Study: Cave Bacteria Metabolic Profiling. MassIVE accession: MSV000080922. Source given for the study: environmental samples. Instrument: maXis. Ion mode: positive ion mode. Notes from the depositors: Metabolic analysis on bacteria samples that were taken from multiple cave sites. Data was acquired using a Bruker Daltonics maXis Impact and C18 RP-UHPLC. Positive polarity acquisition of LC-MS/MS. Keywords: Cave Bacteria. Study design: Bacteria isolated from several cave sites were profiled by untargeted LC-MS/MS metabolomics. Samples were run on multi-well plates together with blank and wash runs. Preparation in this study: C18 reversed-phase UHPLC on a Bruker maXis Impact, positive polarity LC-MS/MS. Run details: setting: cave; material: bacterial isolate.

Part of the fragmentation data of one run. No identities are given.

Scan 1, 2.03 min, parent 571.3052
86.0964 (8), 116.0715 (4), 120.0809 (8), 133.0591 (7), 187.1069 (21), 197.1274 (11), 213.0858 (17), 215.1388 (37), 216.1417 (5), 217.1339 (18), 225.1211 (5), 226.1199 (8), 227.1016 (6), 230.1130 (100), 231.1160 (11), 243.1335 (21), 245.1287 (9), 268.0930 (8), 329.1820 (6), 331.1592 (16), 359.1576 (5), 428.2129 (26)

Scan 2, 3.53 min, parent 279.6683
98.0609 (6), 103.0549 (21), 120.0810 (100), 121.0846 (10), 166.0871 (5), 167.1177 (5), 169.1339 (8), 171.1493 (46), 172.1537 (5), 180.1012 (6), 182.1176 (18), 183.1204 (4), 197.1296 (7), 199.1436 (16), 263.1383 (11)

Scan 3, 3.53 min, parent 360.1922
98.0613 (23), 103.0598 (17), 110.0719 (48), 116.0713 (18), 120.0806 (70), 126.0549 (22), 129.1037 (19), 130.0649 (20), 136.0802 (18), 145.0495 (18), 155.0820 (16), 159.0628 (19), 166.0607 (27), 168.0699 (16), 169.0768 (100), 182.1004 (17), 183.1489 (26), 184.1523 (16), 185.0708 (30), 194.0619 (20), 197.0909 (15), 197.1256 (20), 200.1422 (17), 216.1226 (17), 217.1365 (29), 223.1591 (18), 228.1300 (18), 235.1165 (16), 246.1327 (17), 248.1055 (16), 249.1126 (23), 251.1547 (17), 263.1397 (82), 264.1356 (21), 358.1244 (15), 360.1880 (20)

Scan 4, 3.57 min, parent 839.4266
155.0814 (22), 183.1496 (23), 211.1437 (13), 217.1334 (14), 229.1547 (10), 230.1142 (39), 231.1029 (9), 244.1291 (7), 245.1287 (21), 252.1348 (18), 284.1245 (29), 326.2062 (14), 337.2237 (82), 338.2256 (18), 360.1926 (11), 365.2189 (91), 366.2201 (29), 369.2127 (7), 387.1879 (8), 397.2072 (20), 399.2022 (11), 440.2491 (11), 496.2737 (12), 512.2899 (8), 514.2881 (8), 577.2996 (12), 581.3448 (10), 594.3245 (100), 595.3190 (57), 596.3194 (16), 609.3408 (33), 610.3404 (12), 643.3298 (25), 644.3311 (8), 741.3915 (7), 821.4218 (8)

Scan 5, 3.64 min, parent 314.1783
86.0986 (5), 98.0589 (5), 116.0679 (7), 120.0811 (41), 127.0872 (14), 136.0750 (6), 143.1175 (10), 151.0874 (4), 155.0816 (23), 158.0989 (6), 171.1126 (6), 217.1329 (100), 218.1372 (20), 229.1540 (9), 233.1402 (4), 245.1271 (38), 246.1300 (10), 284.1380 (5), 302.1498 (10)

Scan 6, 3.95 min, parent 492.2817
126.0552 (6), 140.0709 (26), 157.0970 (5), 169.1339 (58), 170.1364 (7), 171.1497 (4), 184.1083 (18), 185.0924 (15), 194.0925 (5), 195.1131 (4), 197.1289 (67), 198.1309 (7), 199.1072 (4), 202.1190 (14), 212.1027 (18), 213.0894 (5), 230.1135 (13), 263.1393 (100), 264.1410 (16), 292.1286 (6), 296.1962 (42), 297.1992 (6), 298.1764 (5), 309.1559 (7), 310.1401 (10), 327.1652 (5), 360.1920 (49), 361.1948 (13), 367.2686 (5), 381.2126 (7), 395.2650 (9), 408.2239 (10), 409.2116 (9), 426.2350 (6)

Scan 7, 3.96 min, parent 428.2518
130.0653 (46), 131.0679 (5), 153.1026 (4), 155.0611 (10), 155.0812 (5), 169.0763 (24), 169.1337 (42), 171.1129 (37), 171.1479 (9), 181.0960 (11), 197.1287 (58), 198.1310 (7), 199.1079 (69), 199.1445 (8), 200.1109 (5), 209.0910 (5), 225.1384 (11), 236.1392 (5), 252.1710 (5), 263.1389 (45), 264.1425 (8), 270.1815 (5), 279.1710 (5), 280.1650 (18), 282.1594 (6), 296.1968 (33), 297.1987 (7), 298.1758 (100), 299.1783 (15), 314.1491 (14), 360.1917 (13), 369.2494 (19), 379.2319 (7), 395.2626 (9), 397.2443 (54), 398.2466 (12)

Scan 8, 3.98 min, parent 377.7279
110.0703 (7), 120.0796 (7), 126.0556 (7), 169.1335 (75), 170.1367 (9), 171.1488 (8), 174.0748 (6), 184.1371 (4), 195.1126 (9), 197.1285 (100), 197.1623 (4), 198.1317 (14), 217.1322 (4), 229.1553 (6), 263.1396 (15), 264.1447 (5), 282.1931 (8), 294.1812 (7), 295.1842 (5), 296.1964 (48), 297.1988 (9), 365.2549 (4), 367.2701 (6)

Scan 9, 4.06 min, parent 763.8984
136.0751 (4), 147.0771 (19), 155.0813 (5), 183.1504 (8), 211.1431 (7), 217.1330 (9), 227.1030 (7), 229.1550 (12), 230.1144 (6), 235.1417 (6), 244.1292 (100), 245.1297 (19), 263.1392 (7), 300.1182 (4), 326.2058 (5), 337.2214 (11), 360.1939 (11), 361.1919 (5), 365.2182 (10), 383.2296 (5), 395.1882 (4), 413.2033 (4), 609.3370 (9), 656.3243 (8)

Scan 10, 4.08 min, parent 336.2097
86.0967 (7), 98.0601 (22), 103.0544 (11), 120.0810 (100), 121.0836 (7), 126.0552 (18), 130.0664 (5), 132.1016 (9), 135.1070 (5), 158.0608 (4), 167.1180 (15), 169.1339 (11), 171.1493 (35), 182.1183 (7), 195.1133 (27), 197.1295 (5), 199.1443 (17), 217.1328 (25), 245.1287 (8), 279.1708 (5), 294.1808 (8)

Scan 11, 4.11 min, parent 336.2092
91.0542 (10), 98.0591 (26), 103.0559 (24), 104.0564 (10), 106.0674 (13), 110.0707 (13), 116.0730 (8), 120.0798 (100), 120.1016 (8), 121.0847 (13), 126.0557 (18), 130.0654 (38), 131.0689 (10), 132.0439 (14), 132.1012 (10), 133.0488 (9), 133.0762 (18), 134.0610 (18), 158.0588 (25), 159.0946 (9), 161.0718 (15), 167.1178 (11), 169.1310 (8), 171.1499 (33), 175.0885 (20), 182.1167 (12), 185.1684 (9), 195.1144 (25), 197.1267 (12), 199.1439 (17), 217.1349 (24), 247.0964 (10), 279.1671 (13), 294.1776 (8), 296.1975 (12), 300.1567 (8)

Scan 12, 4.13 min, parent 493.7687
116.0704 (79), 120.0808 (13), 127.0873 (9), 136.0754 (100), 137.0792 (9), 138.1263 (8), 155.0822 (63), 156.0830 (11), 169.1358 (9), 171.1497 (10), 183.1487 (54), 184.1530 (8), 212.1446 (7), 213.0868 (9), 217.1338 (67), 227.1128 (7), 229.1547 (35), 235.1421 (42), 240.1704 (21), 245.1273 (34), 246.1283 (10), 252.1324 (29), 254.1463 (7), 261.1283 (10), 263.1384 (17), 302.1496 (12), 310.1212 (7), 337.2216 (49), 338.2270 (8), 342.1807 (9), 360.1907 (9), 365.2153 (31), 366.2219 (7), 371.2090 (7), 389.2176 (7), 399.2015 (37)

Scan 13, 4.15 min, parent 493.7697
116.0707 (82), 120.0811 (23), 127.0852 (14), 136.0759 (100), 137.0764 (9), 155.0812 (66), 171.1493 (9), 183.1496 (71), 184.1502 (9), 197.1268 (16), 211.1434 (9), 213.0838 (14), 217.1335 (69), 218.1360 (12), 227.1168 (12), 229.1546 (30), 233.1328 (9), 234.1285 (9), 235.1428 (49), 240.1719 (15), 245.1285 (58), 246.1277 (16), 252.1355 (31), 254.1484 (9), 261.1229 (18), 263.1381 (26), 268.1662 (14), 302.1476 (12), 337.2223 (61), 338.2226 (14), 342.1782 (11), 360.1889 (9), 365.2164 (26), 371.2125 (10), 399.2018 (38), 400.2023 (11)

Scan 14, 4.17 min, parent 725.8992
120.0813 (8), 148.0597 (7), 169.1336 (12), 183.1479 (6), 185.0901 (5), 197.1275 (16), 211.1416 (7), 212.1042 (7), 213.0868 (6), 217.1329 (7), 229.1540 (22), 230.1132 (14), 244.1294 (11), 245.1133 (100), 246.1161 (10), 263.1353 (5), 296.1948 (18), 326.2065 (5), 337.2223 (6), 342.1804 (14), 360.1915 (6), 361.2195 (5), 383.2253 (11), 395.2624 (8), 409.2059 (8), 455.2677 (12), 472.2858 (6), 473.2739 (8), 507.2899 (7), 508.2807 (5), 525.3011 (8), 583.3224 (20), 584.3241 (12), 606.3571 (7), 624.3689 (11), 625.3760 (7)

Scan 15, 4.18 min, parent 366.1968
110.0702 (5), 116.0716 (22), 128.0499 (6), 156.0439 (34), 169.0750 (4), 173.0703 (4), 183.1483 (6), 184.0633 (5), 185.0693 (8), 210.1023 (7), 247.0983 (7), 265.1079 (100), 266.1108 (13), 267.1163 (4), 293.1025 (44), 294.1064 (9), 360.1780 (5)

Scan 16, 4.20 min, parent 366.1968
95.0625 (5), 110.0721 (7), 116.0701 (22), 120.0791 (7), 128.0468 (6), 129.1015 (5), 132.0440 (5), 156.0447 (33), 157.0498 (5), 157.0759 (5), 173.0747 (4), 184.0611 (12), 185.0703 (9), 210.1032 (8), 231.1252 (4), 237.1108 (4), 247.0987 (11), 247.1543 (4), 251.1119 (6), 265.1076 (100), 266.1114 (17), 267.1193 (5), 293.1016 (53), 294.1076 (8)

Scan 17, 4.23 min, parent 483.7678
116.0711 (7), 120.0808 (9), 140.0706 (29), 167.0816 (7), 169.1335 (86), 170.1373 (9), 184.1386 (6), 185.0915 (12), 195.1127 (6), 197.1282 (73), 198.1317 (13), 199.1392 (6), 213.0873 (6), 215.1387 (9), 263.1386 (100), 264.1403 (15), 266.1128 (6), 268.2011 (5), 292.1275 (16), 294.1810 (12), 296.1961 (73), 297.1984 (11), 310.1393 (23), 360.1905 (50), 361.1932 (8), 363.2008 (5), 365.2534 (6), 367.2686 (9), 381.2122 (24), 393.2484 (13), 395.2641 (35), 396.2674 (11), 409.2063 (26), 410.2101 (7), 464.3206 (6), 480.2809 (5)

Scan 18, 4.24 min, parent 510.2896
86.0987 (12), 110.0713 (11), 116.0700 (42), 120.0818 (19), 155.0819 (9), 156.0827 (8), 157.0978 (36), 158.1028 (7), 183.1494 (13), 185.0944 (13), 186.0899 (7), 197.1283 (9), 211.1467 (7), 213.0848 (7), 217.1324 (10), 229.1538 (19), 230.1519 (9), 244.1240 (8), 245.1345 (8), 251.1434 (7), 254.1497 (23), 263.1389 (11), 266.1284 (7), 282.1441 (100), 283.1317 (22), 284.1263 (8), 289.1826 (7), 296.1230 (7), 308.1472 (13), 353.1676 (7), 364.1533 (8), 368.1014 (9), 391.1006 (9), 392.1770 (7), 394.1092 (7), 467.2708 (7)

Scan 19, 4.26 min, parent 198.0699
129.0585 (6), 130.0640 (13), 140.0513 (5), 154.0655 (30), 155.0723 (15), 156.0713 (5), 169.0760 (5), 170.0831 (21), 173.0284 (16), 179.0581 (5), 180.0690 (4), 181.0752 (100), 182.0825 (69), 183.0865 (9), 186.0380 (9)

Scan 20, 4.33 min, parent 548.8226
120.0811 (43), 140.0704 (33), 169.1333 (69), 184.1086 (16), 185.0922 (29), 195.1125 (21), 197.1284 (100), 202.1187 (25), 212.1025 (28), 217.1330 (60), 218.1355 (11), 229.1543 (13), 230.1131 (25), 245.1280 (39), 279.1696 (34), 296.1964 (68), 297.2000 (15), 310.1393 (13), 342.1800 (18), 360.1896 (16), 367.2682 (12), 376.2221 (41), 377.2247 (12), 381.2137 (20), 395.2633 (33), 408.2224 (22), 409.2051 (27), 426.2328 (16), 473.2744 (96), 474.2784 (32), 475.2842 (12), 492.3142 (11), 507.2907 (21), 508.2818 (14), 525.3010 (29), 526.3008 (11)

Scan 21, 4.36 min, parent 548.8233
120.0807 (32), 126.0541 (11), 132.1007 (9), 140.0701 (30), 157.0972 (9), 169.1332 (63), 170.1380 (10), 184.1081 (18), 185.0919 (32), 195.1117 (16), 197.1284 (100), 198.1304 (12), 202.1181 (23), 212.1026 (30), 217.1328 (49), 230.1136 (24), 245.1272 (32), 263.1375 (12), 279.1690 (23), 296.1966 (56), 297.1994 (11), 310.1397 (12), 327.1649 (9), 342.1795 (11), 360.1890 (12), 367.2678 (10), 376.2219 (23), 381.2115 (14), 395.2631 (22), 408.2238 (14), 409.2091 (21), 426.2342 (11), 473.2737 (60), 474.2790 (22), 507.2891 (25), 525.3012 (16)

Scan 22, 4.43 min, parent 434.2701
105.0360 (13), 110.0695 (15), 116.0712 (19), 120.0800 (39), 126.0557 (13), 129.1014 (14), 130.0640 (15), 132.1017 (13), 136.0484 (13), 153.1085 (12), 158.0571 (16), 167.1204 (13), 169.1342 (45), 174.1242 (12), 175.1220 (12), 176.1133 (11), 184.1401 (18), 194.0707 (12), 195.1105 (12), 197.1281 (92), 198.1336 (21), 199.1423 (15), 215.1342 (11), 217.1365 (13), 225.1730 (13), 241.1572 (15), 266.1198 (12), 279.1715 (16), 295.0929 (12), 296.1964 (100), 297.2068 (11), 320.1366 (12), 365.2555 (14), 393.2504 (29), 395.2637 (47), 408.1606 (11)

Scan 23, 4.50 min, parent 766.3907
116.0723 (10), 147.0781 (9), 183.1481 (23), 211.1418 (23), 213.1221 (7), 218.1259 (6), 229.1536 (37), 230.1116 (6), 236.1190 (6), 237.0985 (6), 244.1294 (22), 245.1235 (10), 255.1113 (10), 259.1219 (42), 260.1259 (8), 263.1363 (16), 326.2058 (15), 327.2050 (6), 356.1747 (100), 357.1782 (23), 360.1903 (17), 383.2286 (6), 384.1681 (39), 385.1721 (13), 394.1875 (7), 441.1945 (10), 442.1930 (6), 458.2605 (6), 538.2416 (10), 539.2430 (8), 623.3354 (8), 650.3242 (7), 651.3214 (6), 669.3381 (27), 670.3361 (20), 766.3909 (72)

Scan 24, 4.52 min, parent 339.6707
95.0242 (9), 116.0702 (16), 146.0331 (6), 167.0599 (26), 185.0705 (18), 195.0557 (9), 212.0559 (11), 213.0644 (11), 230.0640 (4), 231.1235 (19), 235.1421 (7), 240.0516 (27), 254.0932 (5), 257.0780 (14), 258.0620 (49), 259.0637 (7), 269.0746 (5), 283.0934 (6), 296.1029 (8), 325.1397 (100), 326.1417 (17)

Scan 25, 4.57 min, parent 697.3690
120.0817 (6), 126.0557 (4), 183.1474 (14), 195.1111 (5), 211.1235 (8), 211.1451 (8), 212.1477 (4), 229.1538 (14), 245.1307 (4), 263.1375 (42), 264.1406 (11), 310.1916 (16), 326.2043 (8), 338.1853 (18), 360.1905 (100), 360.2463 (4), 361.1942 (26), 473.2758 (7)

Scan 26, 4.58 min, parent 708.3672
116.0713 (33), 120.0795 (14), 167.0810 (11), 183.1496 (43), 184.1500 (10), 210.1030 (12), 211.1441 (100), 212.1065 (11), 212.1480 (22), 214.0968 (14), 215.1388 (11), 217.1303 (15), 229.1530 (69), 242.0916 (33), 244.1288 (14), 245.1234 (11), 252.1456 (10), 268.0698 (13), 270.0851 (84), 271.0872 (11), 274.1185 (12), 296.1995 (10), 326.2067 (99), 327.2098 (19), 355.1768 (14), 357.1993 (11), 358.1733 (15), 383.1678 (47), 384.1706 (21), 386.1590 (20), 397.2472 (11), 480.2177 (17), 579.2812 (11), 593.3045 (13), 705.3611 (11), 708.3729 (28)

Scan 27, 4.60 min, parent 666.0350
86.0970 (19), 147.1134 (25), 155.0816 (26), 157.1335 (27), 169.0983 (16), 169.1328 (22), 173.0919 (16), 201.0870 (23), 201.1354 (22), 211.1420 (22), 213.0881 (21), 213.1202 (16), 227.1052 (19), 229.1224 (13), 229.1533 (100), 230.1557 (23), 244.0907 (15), 244.1283 (18), 244.1632 (50), 257.1308 (26), 272.1271 (18), 286.1758 (36), 300.1490 (19), 314.1539 (20), 315.1957 (14), 326.1726 (13), 337.2205 (13), 352.1969 (24), 383.2270 (67), 385.2313 (14), 411.2018 (18), 526.2838 (14), 614.3506 (14), 622.0302 (30), 639.3485 (21), 640.3478 (14)

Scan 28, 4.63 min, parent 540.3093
116.0719 (21), 120.0797 (46), 132.1026 (16), 140.0709 (18), 167.1181 (18), 169.1336 (100), 170.1356 (18), 184.1403 (15), 185.0941 (17), 193.1029 (13), 195.1104 (20), 197.1282 (51), 217.1318 (62), 227.1051 (14), 229.1547 (34), 245.1295 (22), 266.1203 (15), 279.1700 (32), 292.1264 (27), 296.1942 (83), 310.1377 (42), 342.1795 (33), 376.2193 (27), 381.2117 (67), 382.2149 (21), 393.2512 (18), 395.2636 (51), 396.2744 (19), 409.2065 (71), 410.2125 (15), 473.2728 (72), 474.2762 (20), 480.2799 (14), 492.3165 (21), 493.3173 (27), 508.2752 (50)

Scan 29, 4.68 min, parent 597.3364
116.0737 (7), 120.0774 (7), 126.0531 (13), 136.1154 (4), 155.0897 (4), 160.0497 (4), 167.1206 (8), 178.0593 (4), 183.1485 (20), 195.0843 (4), 195.1119 (6), 197.1241 (6), 210.1606 (11), 211.1437 (28), 217.1324 (6), 229.1535 (17), 245.1391 (21), 246.1414 (5), 263.1377 (82), 264.1416 (16), 273.1342 (10), 284.1727 (4), 316.1401 (5), 324.1355 (4), 326.2079 (11), 328.1378 (4), 335.2094 (6), 346.1475 (5), 360.1909 (100), 360.2543 (5), 361.1930 (17), 370.1871 (7), 408.0965 (4), 414.2023 (4), 581.3195 (7)

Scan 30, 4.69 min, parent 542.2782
116.0710 (60), 119.0526 (18), 120.0809 (39), 127.0861 (31), 136.0742 (100), 138.1282 (19), 155.0821 (68), 167.0794 (16), 169.1302 (17), 183.1493 (74), 184.1513 (15), 185.0701 (16), 187.1080 (18), 213.0862 (73), 217.1311 (36), 218.1357 (22), 229.1544 (51), 233.1322 (29), 240.1683 (16), 245.1286 (37), 252.1316 (21), 261.1302 (22), 263.1343 (22), 266.1291 (61), 267.1309 (25), 284.1607 (38), 285.1926 (18), 312.1566 (36), 329.1848 (22), 337.2219 (58), 341.1805 (22), 365.2174 (36), 366.2161 (17), 367.1558 (20), 466.2258 (42), 475.2161 (65)
